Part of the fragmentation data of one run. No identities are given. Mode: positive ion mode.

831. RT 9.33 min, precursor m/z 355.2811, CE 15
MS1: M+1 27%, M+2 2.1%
124.0498 = 18
145.0525 = 20
184.8867 = 54
199.1923 = 20
207.9831 = 36
215.8553 = 27
226.9246 = 29
227.1551 = 16
355.2781 = 100

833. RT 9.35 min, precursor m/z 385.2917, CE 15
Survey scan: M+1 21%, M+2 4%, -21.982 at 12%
155.1956 = 2
182.8056 = 3
190.8702 = 4
198.2253 = 2
225.1171 = 2
238.8664 = 3
282.0897 = 5
319.8230 = 2
328.8805 = 2
333.7681 = 2
350.4260 = 2
351.0717 = 2
373.2066 = 3
385.2912 = 100

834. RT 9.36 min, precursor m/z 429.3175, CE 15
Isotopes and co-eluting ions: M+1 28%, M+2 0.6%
121.1021 = 8
132.1310 = 8
165.0320 = 12
185.0128 = 9
200.8651 = 11
212.1502 = 17
245.1111 = 12
254.1048 = 8
260.7530 = 10
311.2972 = 15
334.2186 = 12
380.3174 = 10
383.1588 = 13
429.3133 = 100

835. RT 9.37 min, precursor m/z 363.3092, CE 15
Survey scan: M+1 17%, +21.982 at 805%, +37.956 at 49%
102.1291 = 48
140.9844 = 30
200.0199 = 41
221.1304 = 100
228.9318 = 50
276.2370 = 46

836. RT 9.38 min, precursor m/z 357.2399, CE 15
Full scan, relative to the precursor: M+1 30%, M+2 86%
162.9692 = 52
181.0817 = 48
184.9162 = 48
210.1858 = 52
215.1417 = 79
234.9708 = 76
310.1442 = 100
314.1839 = 55
324.1361 = 83
355.2842 = 52

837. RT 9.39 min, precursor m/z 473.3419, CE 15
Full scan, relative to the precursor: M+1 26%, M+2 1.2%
168.8943 = 48
201.8623 = 26
283.9868 = 34
315.1753 = 52
333.7027 = 41
349.2192 = 39
351.1249 = 38
360.0133 = 100
473.3379 = 28

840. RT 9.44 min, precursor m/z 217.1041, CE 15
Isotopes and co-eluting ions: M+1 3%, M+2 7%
108.1322 = 63
109.1013 = 65
117.0599 = 39
118.0649 = 67
121.0640 = 37
129.0701 = 100
151.0942 = 59
161.0589 = 53
173.0912 = 43
178.1077 = 47
181.1417 = 41
183.0765 = 41
188.0210 = 45
191.0854 = 41

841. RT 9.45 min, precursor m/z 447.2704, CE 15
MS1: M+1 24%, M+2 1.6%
124.0512 = 27
136.9893 = 31
184.8893 = 66
254.0907 = 74
295.0866 = 27
346.6942 = 35
351.1042 = 47
366.8495 = 28
370.2357 = 28
434.5011 = 31
447.2670 = 100

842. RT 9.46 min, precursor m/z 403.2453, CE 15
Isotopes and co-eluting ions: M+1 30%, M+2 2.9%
134.0912 = 46
142.0837 = 46
154.0760 = 49
189.9801 = 78
199.0322 = 62
199.0723 = 86
200.8615 = 51
245.9627 = 100
283.2596 = 38
321.1756 = 49
350.8925 = 46
403.2458 = 41

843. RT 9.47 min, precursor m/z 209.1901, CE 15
100.9550 = 88
179.1009 = 65
193.1169 = 100

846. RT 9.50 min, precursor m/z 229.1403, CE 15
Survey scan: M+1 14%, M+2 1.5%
101.0260 = 59
107.0602 = 55
123.0439 = 68
152.0380 = 100
163.0539 = 43
172.0858 = 34
174.1315 = 50
199.0752 = 45
229.1397 = 80

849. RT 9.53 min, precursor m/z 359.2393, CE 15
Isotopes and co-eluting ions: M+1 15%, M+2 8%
159.1025 = 9
168.9241 = 12
241.9890 = 24
255.2201 = 14
284.0888 = 17
285.1035 = 18
321.1364 = 11
359.2352 = 100

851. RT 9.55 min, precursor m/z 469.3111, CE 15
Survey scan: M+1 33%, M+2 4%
100.1045 = 5
135.9807 = 4
165.0345 = 6
187.8303 = 5
204.0076 = 8
218.8986 = 4
219.9865 = 5
265.1374 = 6
269.7374 = 4
385.4741 = 4
403.4166 = 5
433.1933 = 5
458.4663 = 6
469.3119 = 100

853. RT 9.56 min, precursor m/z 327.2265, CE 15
120.9982 = 34
128.0466 = 82
184.8877 = 36
185.0541 = 48
186.2219 = 34
198.0745 = 48
226.9095 = 45
238.0528 = 100
278.2645 = 32
280.9285 = 66

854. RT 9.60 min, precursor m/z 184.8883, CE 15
100.9565 = 97
105.9424 = 100
163.0426 = 97

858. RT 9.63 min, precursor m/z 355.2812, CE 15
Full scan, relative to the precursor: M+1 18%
152.9893 = 3
184.8906 = 2
185.1435 = 6
232.1081 = 5
237.0746 = 3
252.1149 = 3
258.8321 = 3
286.8369 = 3
311.0770 = 5
312.9106 = 5
315.1239 = 5
329.6716 = 3
340.6807 = 3
355.2807 = 100

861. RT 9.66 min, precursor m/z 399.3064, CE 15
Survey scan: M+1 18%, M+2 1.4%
115.0849 = 16
128.9535 = 17
147.1155 = 30
201.8631 = 27
216.8374 = 48
248.1630 = 15
250.1136 = 22
279.2545 = 16
283.2618 = 48
283.2727 = 18
284.1836 = 12
286.0732 = 17
397.0657 = 22
399.3025 = 100

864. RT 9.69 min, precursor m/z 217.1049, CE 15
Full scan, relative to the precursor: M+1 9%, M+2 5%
118.0460 = 100
119.0667 = 94
155.0196 = 61
159.0900 = 88
160.0122 = 69

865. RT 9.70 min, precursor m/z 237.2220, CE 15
156.9776 = 75
165.0244 = 85
167.0724 = 100
181.0859 = 95
222.2387 = 75
225.2737 = 90

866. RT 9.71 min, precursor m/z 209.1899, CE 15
101.0223 = 36
119.0858 = 47
124.0490 = 100
139.0535 = 44
153.0538 = 29
159.0819 = 53
167.0859 = 36
179.0395 = 36
194.1266 = 100
197.1146 = 25

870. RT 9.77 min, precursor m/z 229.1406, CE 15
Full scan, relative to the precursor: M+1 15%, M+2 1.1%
107.0356 = 78
119.0596 = 21
145.0977 = 25
148.1190 = 30
151.0392 = 18
159.0776 = 34
162.1018 = 22
197.0777 = 29
215.9019 = 100
223.9296 = 40
229.1402 = 86

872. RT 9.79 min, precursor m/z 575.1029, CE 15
141.0070 = 87
166.9561 = 52
192.9844 = 85
199.1718 = 46
247.8997 = 57
299.2372 = 46
343.1274 = 80
345.6625 = 59
355.0425 = 72
375.3076 = 78
376.7802 = 87
475.4728 = 48
496.2536 = 100
509.4176 = 76

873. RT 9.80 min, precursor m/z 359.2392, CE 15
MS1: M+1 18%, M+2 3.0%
128.0289 = 34
132.9992 = 12
149.0239 = 23
152.1525 = 12
163.1482 = 22
184.8882 = 12
203.9482 = 15
223.2204 = 15
244.0129 = 17
268.2982 = 22
282.0849 = 12
283.1126 = 26
289.1379 = 12
359.2393 = 100

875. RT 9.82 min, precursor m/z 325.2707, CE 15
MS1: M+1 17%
107.9181 = 65
144.0375 = 83
196.8644 = 53
210.8991 = 62
239.2398 = 53
243.0237 = 78
263.2431 = 58
269.0961 = 53
276.7592 = 52
281.0230 = 100
284.2960 = 52
291.3096 = 53
310.7887 = 100
316.8622 = 52

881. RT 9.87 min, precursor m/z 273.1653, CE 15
101.0781 = 45
107.1403 = 38
130.0643 = 55
153.9228 = 31
166.8431 = 38
180.2174 = 66
180.2281 = 46
187.0756 = 37
208.9785 = 32
210.1351 = 54
211.0286 = 41
242.9353 = 100
247.1916 = 34
253.1144 = 45

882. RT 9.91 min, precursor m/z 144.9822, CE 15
104.6731 = 61
125.9260 = 100

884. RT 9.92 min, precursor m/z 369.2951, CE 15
266.3153 = 4
269.2660 = 6
330.2715 = 9
347.1480 = 2
369.2975 = 100

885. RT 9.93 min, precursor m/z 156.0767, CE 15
114.0430 = 66
115.0528 = 43
128.0616 = 100
130.0667 = 55
143.0744 = 45

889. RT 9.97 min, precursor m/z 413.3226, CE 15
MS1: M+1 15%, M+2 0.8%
155.0570 = 22
170.9451 = 25
183.0002 = 54
189.0537 = 19
215.0361 = 24
222.9464 = 25
270.7461 = 27
273.1644 = 30
282.2566 = 18
319.1535 = 21
345.1308 = 27
413.3192 = 100

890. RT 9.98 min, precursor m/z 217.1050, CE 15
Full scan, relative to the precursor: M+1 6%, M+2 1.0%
107.0476 = 46
121.0642 = 41
121.0891 = 28
135.0808 = 100
141.0712 = 35
145.0735 = 54
160.0898 = 26
175.0771 = 28
177.0545 = 33
180.0446 = 28
205.0872 = 54

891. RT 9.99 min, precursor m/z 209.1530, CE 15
136.1020 = 25
151.0756 = 36
153.0874 = 80
170.0815 = 31
177.0916 = 44
178.1014 = 29
179.1049 = 29
192.0929 = 53
193.1152 = 31
193.1241 = 33
209.1511 = 100

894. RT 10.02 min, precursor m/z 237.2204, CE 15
101.0579 = 100
120.0622 = 30
120.9986 = 36
148.0886 = 26
148.0982 = 74
161.0480 = 58
185.0367 = 49
195.0276 = 30
195.0951 = 45
211.1298 = 43
224.0933 = 55
230.7641 = 40

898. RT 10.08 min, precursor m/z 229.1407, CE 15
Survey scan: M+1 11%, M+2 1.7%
101.0431 = 19
103.8828 = 23
105.0347 = 17
120.1329 = 24
124.0898 = 18
148.0889 = 26
151.0373 = 53
174.1310 = 22
183.0781 = 16
184.9434 = 27
200.0693 = 49
208.7978 = 16
229.1382 = 100

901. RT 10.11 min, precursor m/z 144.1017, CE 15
115.7680 = 49
144.0995 = 74
144.1030 = 100

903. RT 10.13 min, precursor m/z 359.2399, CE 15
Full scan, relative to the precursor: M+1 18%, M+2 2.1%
147.9701 = 22
155.9145 = 18
166.9830 = 19
178.9512 = 18
183.0683 = 19
188.9628 = 18
193.1131 = 25
216.8472 = 18
257.9777 = 18
292.1246 = 21
297.7282 = 28
319.7403 = 28
353.1220 = 19
359.2378 = 100

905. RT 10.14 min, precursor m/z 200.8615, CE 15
123.8372 = 100
135.8369 = 89
173.0669 = 78
174.0934 = 100

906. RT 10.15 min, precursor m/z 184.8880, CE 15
104.9999 = 55
158.3234 = 100
170.0697 = 55
171.1068 = 69

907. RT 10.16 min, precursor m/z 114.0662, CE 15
101.9497 = 70
114.0694 = 100

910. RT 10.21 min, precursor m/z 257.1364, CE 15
131.0601 = 100
133.0331 = 76
140.0064 = 100
151.0380 = 53
162.1175 = 47
188.1035 = 50
219.1593 = 47
241.0181 = 58
243.1093 = 85
249.0868 = 41

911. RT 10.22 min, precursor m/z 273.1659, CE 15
117.0603 = 26
138.9663 = 25
197.0481 = 21
216.0785 = 18
235.1661 = 17
257.1306 = 38
273.1634 = 100

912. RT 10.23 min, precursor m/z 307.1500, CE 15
108.0438 = 72
141.0554 = 13
149.1180 = 8
154.0615 = 25
155.0672 = 5
156.0107 = 28
156.0767 = 100
173.0577 = 12
173.0616 = 9
173.1157 = 8
197.1216 = 6
218.0244 = 16
230.0786 = 6
232.1645 = 7

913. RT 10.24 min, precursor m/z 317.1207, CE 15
108.9943 = 56
116.9468 = 65
124.0534 = 53
136.1198 = 41
158.0969 = 65
175.1124 = 44
184.8879 = 49
186.9912 = 100
207.0324 = 50
240.1254 = 44
251.8128 = 62
270.1423 = 74
280.9815 = 44
317.1233 = 65

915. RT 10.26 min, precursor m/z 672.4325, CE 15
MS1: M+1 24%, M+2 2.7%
201.1634 = 6
215.0436 = 4
229.2185 = 5
275.9356 = 5
289.1628 = 6
318.2505 = 4
387.0702 = 4
414.4348 = 5
433.3640 = 6
509.8658 = 4
573.2358 = 4
646.4305 = 6
667.7176 = 4
672.4310 = 100

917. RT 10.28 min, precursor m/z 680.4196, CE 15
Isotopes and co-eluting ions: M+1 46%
181.0485 = 38
185.1496 = 100
200.8620 = 42
258.9062 = 43
279.9347 = 97
403.2681 = 45
460.8668 = 57
500.5670 = 66
554.4019 = 46
564.9667 = 69
571.3965 = 69
618.7114 = 94
677.7453 = 42
680.4147 = 85

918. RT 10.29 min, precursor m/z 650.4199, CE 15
173.0765 = 4
229.0156 = 6
285.1561 = 5
294.9406 = 5
349.4232 = 5
356.8229 = 9
372.1948 = 4
390.4366 = 5
415.2806 = 5
562.0510 = 4
602.3704 = 4
617.0326 = 4
620.7072 = 5
650.4175 = 100

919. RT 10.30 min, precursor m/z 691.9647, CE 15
218.8316 = 67
226.9551 = 43
282.8242 = 100
313.1776 = 53
375.8858 = 92
475.3257 = 45
488.7799 = 82
493.9784 = 45
522.1686 = 39
525.1792 = 37
581.9704 = 55
594.3663 = 39
604.5677 = 51
669.8666 = 57

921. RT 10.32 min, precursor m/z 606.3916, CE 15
109.0787 = 8
207.2507 = 7
211.1374 = 7
251.2103 = 6
287.3371 = 9
356.8396 = 7
379.1375 = 10
537.1315 = 8
554.6653 = 8
559.7064 = 10
563.6996 = 9
594.4956 = 7
606.3862 = 70
606.3983 = 100

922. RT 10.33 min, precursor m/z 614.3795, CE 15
108.9487 = 19
285.8105 = 28
318.8654 = 28
337.9290 = 23
406.7847 = 17
419.0350 = 20
446.8712 = 26
497.4416 = 20
499.7935 = 31
506.7127 = 15
534.7345 = 17
574.4536 = 27
584.3875 = 17
614.3779 = 100

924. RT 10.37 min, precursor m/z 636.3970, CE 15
227.9588 = 56
274.7994 = 78
318.8866 = 50
343.1357 = 56
347.2008 = 88
363.8930 = 69
367.7905 = 47
387.1495 = 78
436.7460 = 50
499.8387 = 75
525.1698 = 62
556.7711 = 66
582.2493 = 100

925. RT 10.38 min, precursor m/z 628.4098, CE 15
174.9383 = 54
318.2073 = 74
333.0493 = 79
371.2433 = 59
377.2818 = 74
417.1941 = 38
427.4962 = 97
556.0873 = 100
563.4598 = 38
564.0162 = 41
611.1749 = 36

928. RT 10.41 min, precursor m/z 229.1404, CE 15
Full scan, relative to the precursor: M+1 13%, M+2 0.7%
124.0861 = 35
145.0882 = 37
151.0386 = 36
179.0855 = 28
183.0891 = 58
183.1002 = 27
188.0873 = 34
189.1017 = 21
190.9565 = 34
195.0905 = 28
229.1435 = 100

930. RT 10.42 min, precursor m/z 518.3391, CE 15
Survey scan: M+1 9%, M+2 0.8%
105.0688 = 74
112.8975 = 48
224.0271 = 100
303.0547 = 55
311.1615 = 52
316.1829 = 61
437.2348 = 58
460.2445 = 58
463.2703 = 65
475.1419 = 71
480.2408 = 97
485.3403 = 87
497.2279 = 68
518.3427 = 74

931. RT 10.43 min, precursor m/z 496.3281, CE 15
158.9674 = 79
170.9625 = 54
184.8893 = 50
324.8445 = 100
362.9230 = 54
366.7922 = 54
397.0243 = 54
434.9482 = 89
453.8598 = 93
456.3156 = 68
458.3424 = 54
462.0945 = 86
469.9333 = 89
496.3318 = 93

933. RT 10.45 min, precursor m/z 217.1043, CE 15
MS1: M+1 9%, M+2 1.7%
102.9318 = 55
108.9011 = 45
121.0664 = 68
132.0542 = 50
142.1271 = 64
147.0438 = 52
149.9300 = 55
160.0688 = 52
173.1362 = 46
177.1515 = 70
183.0528 = 100
187.9074 = 75
194.1543 = 88
203.0361 = 46

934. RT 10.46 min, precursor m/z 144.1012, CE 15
144.1011 = 100

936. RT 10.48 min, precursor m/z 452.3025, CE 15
245.0725 = 73
294.8165 = 100
309.2681 = 96
335.2265 = 81
356.3510 = 62
411.1675 = 85
413.1095 = 62

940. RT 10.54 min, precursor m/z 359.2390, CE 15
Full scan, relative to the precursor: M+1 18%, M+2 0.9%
123.0376 = 19
173.0582 = 40
173.0825 = 16
183.0765 = 18
229.1400 = 20
242.9387 = 22
279.1130 = 21
315.1337 = 16
333.7517 = 18
335.2859 = 20
338.6648 = 22
339.6735 = 40
348.0002 = 17
359.2355 = 100

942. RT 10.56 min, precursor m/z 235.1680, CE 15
123.0464 = 29
124.0506 = 18
155.0372 = 26
177.1140 = 25
179.0915 = 19
179.1076 = 16
194.1662 = 39
208.0776 = 28
209.1460 = 14
215.0089 = 28
223.9070 = 28
231.1724 = 21
235.1689 = 100

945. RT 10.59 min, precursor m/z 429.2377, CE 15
137.9741 = 71
139.1067 = 97
196.8012 = 59
197.0142 = 63
229.9046 = 75
247.2241 = 89
308.9962 = 63
318.0423 = 78
341.0320 = 100
344.0157 = 62
354.6569 = 68
370.8511 = 86
371.9626 = 87
415.6505 = 62

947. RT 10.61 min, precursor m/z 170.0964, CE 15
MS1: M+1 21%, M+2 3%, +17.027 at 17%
116.8994 = 67
118.0531 = 66
128.0617 = 67
130.0697 = 64
153.0658 = 100
154.0671 = 58

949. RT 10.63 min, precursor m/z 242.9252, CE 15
145.0627 = 80
145.0787 = 58
151.1024 = 86
161.0845 = 34
167.0775 = 38
182.9188 = 30
187.0954 = 100
201.0758 = 48
211.0847 = 32
221.1531 = 54
230.1402 = 52

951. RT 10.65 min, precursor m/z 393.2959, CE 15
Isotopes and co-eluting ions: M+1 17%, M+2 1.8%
129.0656 = 49
149.8270 = 60
161.0590 = 53
167.0012 = 54
193.8366 = 51
203.1187 = 56
251.2344 = 50
259.1463 = 72
262.9500 = 51
334.6577 = 94
340.1102 = 50
352.4176 = 64
362.0497 = 100
382.7674 = 65

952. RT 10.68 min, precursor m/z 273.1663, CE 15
107.0474 = 57
109.0749 = 41
111.0804 = 48
119.0859 = 64
120.0806 = 100
124.0837 = 78
146.1062 = 41
150.9499 = 46
179.1062 = 87
212.1026 = 97
227.1298 = 73
233.0131 = 68
257.1664 = 84
266.8647 = 78

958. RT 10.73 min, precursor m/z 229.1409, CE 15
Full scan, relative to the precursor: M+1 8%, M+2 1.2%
123.0435 = 28
132.0718 = 12
140.0593 = 8
142.0511 = 15
148.0871 = 7
150.0784 = 26
151.0581 = 10
166.0282 = 13
189.1163 = 29
197.0854 = 10
229.1414 = 100

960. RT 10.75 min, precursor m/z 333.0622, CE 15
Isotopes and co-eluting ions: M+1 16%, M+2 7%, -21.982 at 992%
109.1004 = 29
131.0825 = 31
175.7909 = 33
195.0688 = 44
198.8671 = 40
208.1093 = 60
211.9720 = 100
290.2823 = 50
333.0575 = 94

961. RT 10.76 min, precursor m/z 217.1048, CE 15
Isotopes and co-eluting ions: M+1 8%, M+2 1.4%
137.0885 = 76
152.0601 = 32
160.1115 = 49
162.0695 = 51
165.0531 = 42
177.0472 = 36
184.0222 = 36
200.0651 = 30
202.0624 = 35
205.1184 = 89
217.1047 = 100

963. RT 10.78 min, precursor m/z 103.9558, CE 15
101.0075 = 82
101.6168 = 100

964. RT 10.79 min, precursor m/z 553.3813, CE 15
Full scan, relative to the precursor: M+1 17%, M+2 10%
141.1228 = 40
189.0566 = 34
333.0573 = 45
341.0718 = 51
350.0935 = 29
435.6895 = 79
493.2449 = 30
497.2869 = 31
498.7300 = 31
499.9218 = 28
521.4040 = 34
544.3530 = 49
546.0825 = 64
553.3760 = 100

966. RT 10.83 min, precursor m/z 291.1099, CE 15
122.9159 = 54
129.0204 = 84
140.0114 = 35
145.1233 = 90
162.1201 = 46
176.9812 = 52
206.9918 = 56
209.0495 = 50
209.1144 = 52
238.1325 = 44
240.9743 = 42
250.1538 = 38
258.8561 = 44
260.0670 = 100

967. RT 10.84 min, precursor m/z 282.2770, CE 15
117.0578 = 73
145.0128 = 100
149.0268 = 65
182.0824 = 48
194.9630 = 55
195.0715 = 68
210.1222 = 90
211.1340 = 71
217.1234 = 61
241.0382 = 87
247.2429 = 58
266.9896 = 61
280.1837 = 65

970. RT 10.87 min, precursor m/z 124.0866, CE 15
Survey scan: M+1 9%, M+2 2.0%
102.6732 = 52
124.0882 = 100

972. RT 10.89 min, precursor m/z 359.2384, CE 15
119.0858 = 14
125.1156 = 20
167.0389 = 9
226.0325 = 9
255.1507 = 10
268.3010 = 16
314.1972 = 11
317.1396 = 15
340.3561 = 18
359.2417 = 100

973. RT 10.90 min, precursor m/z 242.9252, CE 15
117.0705 = 23
124.0849 = 22
173.0571 = 100
174.1072 = 30
190.1009 = 25
201.1015 = 23

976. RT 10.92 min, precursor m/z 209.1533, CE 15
107.0850 = 39
131.0577 = 50
146.0843 = 34
147.0125 = 45
153.0929 = 100
160.0731 = 49
164.1174 = 36
165.0579 = 34
178.0955 = 59
187.0485 = 64
190.9182 = 64
209.1513 = 52

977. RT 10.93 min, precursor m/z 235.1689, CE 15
105.0676 = 21
149.0192 = 20
155.0403 = 23
156.0777 = 24
157.0635 = 37
159.0713 = 21
174.8022 = 100
193.1051 = 42
201.0095 = 49
203.8027 = 34
218.1252 = 26

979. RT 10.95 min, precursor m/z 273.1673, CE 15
117.9557 = 76
230.1207 = 70
230.1492 = 40
233.1409 = 100
273.1706 = 34

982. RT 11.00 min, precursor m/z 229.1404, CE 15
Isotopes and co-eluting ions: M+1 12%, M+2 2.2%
116.9733 = 35
120.9949 = 19
128.0639 = 29
130.0228 = 27
134.0712 = 29
141.0675 = 23
151.0407 = 100
157.0637 = 39
161.0728 = 25
181.2086 = 27
189.0746 = 43
229.1410 = 95

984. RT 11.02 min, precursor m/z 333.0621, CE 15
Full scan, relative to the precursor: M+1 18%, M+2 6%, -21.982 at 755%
119.0847 = 52
134.0988 = 98
139.0949 = 58
143.0718 = 38
211.9661 = 40
217.0293 = 35
219.0965 = 48
222.8907 = 37
237.0156 = 38
240.2685 = 81
251.0881 = 88
252.0182 = 56
333.0594 = 100

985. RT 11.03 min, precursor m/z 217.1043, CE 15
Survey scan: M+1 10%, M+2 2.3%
121.0639 = 50
128.0608 = 53
132.0590 = 80
134.0969 = 73
136.0950 = 50
137.1070 = 50
146.0014 = 50
157.0633 = 63
161.0922 = 50
173.1304 = 90
177.0906 = 90
190.0615 = 100
212.0379 = 83

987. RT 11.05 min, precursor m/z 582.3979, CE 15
106.9502 = 26
114.8860 = 35
161.8948 = 24
166.8649 = 30
234.9430 = 35
308.9520 = 37
310.2932 = 24
357.4020 = 25
363.9738 = 25
365.3531 = 31
445.8453 = 22
460.3499 = 22
541.8264 = 38
582.3970 = 100

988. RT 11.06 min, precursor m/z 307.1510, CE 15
108.0453 = 21
114.0273 = 10
154.0587 = 11
154.0633 = 13
156.0090 = 14
156.0760 = 100
165.1257 = 10
173.0559 = 18
218.0213 = 15
225.0396 = 11
245.1066 = 12
268.2062 = 14
269.1156 = 10
270.1374 = 13

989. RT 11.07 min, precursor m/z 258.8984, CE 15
100.0184 = 100
136.9228 = 26
154.9306 = 25
161.0785 = 26
161.1171 = 29
169.0323 = 27
178.9032 = 35
208.0364 = 16
211.9843 = 17
219.1257 = 21

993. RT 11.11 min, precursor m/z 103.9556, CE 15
102.6960 = 94
103.6692 = 100
103.7437 = 78
104.2673 = 83

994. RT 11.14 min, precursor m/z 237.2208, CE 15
121.1028 = 67
129.0204 = 100
137.0586 = 40
161.0449 = 40
169.0748 = 44
183.0354 = 75
204.1413 = 27
237.2200 = 54

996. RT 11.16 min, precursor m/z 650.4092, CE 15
106.9480 = 44
107.9524 = 29
155.9032 = 42
158.9909 = 46
161.0199 = 31
166.9503 = 29
174.9364 = 62
175.9394 = 31
312.9104 = 62
322.8073 = 62
623.4003 = 65
650.4179 = 100

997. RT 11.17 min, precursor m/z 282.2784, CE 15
127.9995 = 69
135.0099 = 42
151.0204 = 50
166.1156 = 81
197.0488 = 100
207.0332 = 97
210.0461 = 53
210.1285 = 61
227.1990 = 75
240.2318 = 86
257.0876 = 56

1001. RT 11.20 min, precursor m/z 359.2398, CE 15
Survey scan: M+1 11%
112.0753 = 20
154.9135 = 41
169.9973 = 69
239.0163 = 38
241.0784 = 49
272.9079 = 28
277.0762 = 18
302.6696 = 41
302.7757 = 22
302.8272 = 21
313.1928 = 27
324.3680 = 55
325.9254 = 24
359.2432 = 100

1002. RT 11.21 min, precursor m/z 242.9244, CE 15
110.0835 = 35
133.0632 = 100
145.0628 = 39
190.0627 = 65
203.0833 = 37

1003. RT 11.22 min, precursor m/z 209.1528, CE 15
120.0818 = 100
125.0614 = 54
125.0801 = 76
138.0656 = 78
140.1071 = 61
146.0861 = 85
151.0755 = 36
166.9983 = 54
170.0916 = 43
179.1076 = 30
190.9103 = 33
209.1507 = 39

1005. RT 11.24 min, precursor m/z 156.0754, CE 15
100.0809 = 40
118.8405 = 38
118.8761 = 56
125.0240 = 40
126.0451 = 40
126.8509 = 34
128.9955 = 50
129.0045 = 90
130.1674 = 44
131.9161 = 42
133.9914 = 100
141.0716 = 46
150.8709 = 50
156.0737 = 60

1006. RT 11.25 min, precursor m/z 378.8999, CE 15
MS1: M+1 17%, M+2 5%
118.9738 = 53
128.9385 = 35
139.1800 = 43
169.0142 = 29
169.0494 = 57
174.0219 = 57
191.9277 = 29
278.1125 = 39
301.7532 = 33
338.1608 = 41
354.2079 = 100
364.2287 = 31

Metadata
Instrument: Waters SYNAPT G2-S
